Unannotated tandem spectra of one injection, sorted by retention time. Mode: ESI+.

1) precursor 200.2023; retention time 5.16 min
- 200.2051; 1.00
- 174.1011; 0.17
- 176.9781; 0.09
- 115.9475; 0.08
- 165.0056; 0.07
- 185.0752; 0.07
- 177.9735; 0.06
- 164.9844; 0.06
- 183.1950; 0.04

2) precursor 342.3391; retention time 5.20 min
- 283.2633; 1.00
- 342.3427; 0.59
- 301.2113; 0.20
- 284.2681; 0.16
- 243.2716; 0.10
- 136.0660; 0.09
- 253.0524; 0.09
- 320.0598; 0.08
- 173.1267; 0.08
- 246.1122; 0.08
- 255.2162; 0.08
- 304.9843; 0.08
- 183.1215; 0.07
- 281.1999; 0.07

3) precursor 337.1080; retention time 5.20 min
- 337.1072; 1.00
- 234.0278; 0.14
- 335.2107; 0.12
- 204.0009; 0.10
- 249.0741; 0.10
- 133.1035; 0.09
- 83.0861; 0.07
- 276.0695; 0.07
- 185.1514; 0.07
- 313.0093; 0.07
- 313.1806; 0.06
- 315.8418; 0.06
- 330.9751; 0.06
- 133.0855; 0.06

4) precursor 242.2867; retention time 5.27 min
- 242.2839; 1.00
- 200.2033; 0.28
- 85.0917; 0.11
- 99.0768; 0.10
- 229.0272; 0.10
- 97.9919; 0.09
- 98.0979; 0.09
- 189.0546; 0.09
- 233.0073; 0.09
- 141.9782; 0.08
- 115.9632; 0.07
- 113.1290; 0.05

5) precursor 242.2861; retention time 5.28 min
- 242.2863; 1.00
- 200.2048; 0.18
- 193.0019; 0.09
- 100.0721; 0.07
- 170.1167; 0.07
- 150.9508; 0.07

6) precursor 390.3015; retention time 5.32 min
- 86.0612; 1.00
- 104.0724; 0.70
- 87.0474; 0.53
- 203.1697; 0.30
- 135.1072; 0.26
- 133.0976; 0.25
- 166.1453; 0.25
- 370.9839; 0.24
- 188.1182; 0.23
- 206.9926; 0.23
- 218.9691; 0.22
- 306.9753; 0.21
- 314.1818; 0.21
- 360.1283; 0.21

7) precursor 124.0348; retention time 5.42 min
- 80.0501; 1.00
- 84.9622; 0.54
- 116.9728; 0.40

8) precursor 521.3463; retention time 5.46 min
- 521.3459; 1.00
- 381.3277; 0.13
- 184.0744; 0.12
- 316.8298; 0.09
- 388.3893; 0.07
- 444.9500; 0.07
- 328.9150; 0.07
- 193.0486; 0.07
- 364.6510; 0.07
- 510.5076; 0.06
- 451.1178; 0.06
- 479.3535; 0.06
- 314.3104; 0.05
- 337.0400; 0.05

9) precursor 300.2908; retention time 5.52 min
- 300.2934; 1.00
- 155.1447; 0.08
- 239.2365; 0.06
- 291.1783; 0.05
- 198.2254; 0.05
- 255.1539; 0.05
- 282.2862; 0.05
- 81.0738; 0.04
- 153.1633; 0.04
- 253.2548; 0.04
- 189.9811; 0.04
- 237.9839; 0.04
- 109.1058; 0.04
- 132.9593; 0.04

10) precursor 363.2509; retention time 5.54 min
- 235.1316; 1.00
- 184.0725; 0.76
- 319.9764; 0.67
- 313.2052; 0.56
- 327.9368; 0.53
- 194.9980; 0.51
- 184.0504; 0.49
- 203.0757; 0.49
- 234.9132; 0.47
- 247.9943; 0.47
- 346.6639; 0.47
- 169.1838; 0.45
- 229.9748; 0.45
- 331.2240; 0.45

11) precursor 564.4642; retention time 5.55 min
- 564.4675; 1.00
- 270.2794; 0.17
- 321.2088; 0.16
- 138.0142; 0.08
- 562.3779; 0.06
- 474.7844; 0.05
- 561.4366; 0.05
- 562.4126; 0.05
- 175.1148; 0.05
- 499.7397; 0.05
- 402.9651; 0.04
- 266.9840; 0.04
- 438.9924; 0.04
- 507.9845; 0.04

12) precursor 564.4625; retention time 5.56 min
- 564.4669; 1.00
- 133.0644; 0.15
- 421.2098; 0.10
- 270.2777; 0.09
- 271.2912; 0.09
- 562.4333; 0.08
- 478.3480; 0.07
- 340.6517; 0.07
- 124.0629; 0.07
- 451.9626; 0.07
- 520.0886; 0.06
- 544.3900; 0.06
- 196.0349; 0.06
- 228.9876; 0.06

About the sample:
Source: Mus musculus
Acquired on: Bruker impact HD (Q-TOF)
Preparation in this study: Untargeted LC-MS/MS on a Bruker impact HD Q-TOF of extracts from maternal and fetal tissues, serum, urine, feces and cecal content.
This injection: time: embryonic day 17.5; material: maternal brain
Title: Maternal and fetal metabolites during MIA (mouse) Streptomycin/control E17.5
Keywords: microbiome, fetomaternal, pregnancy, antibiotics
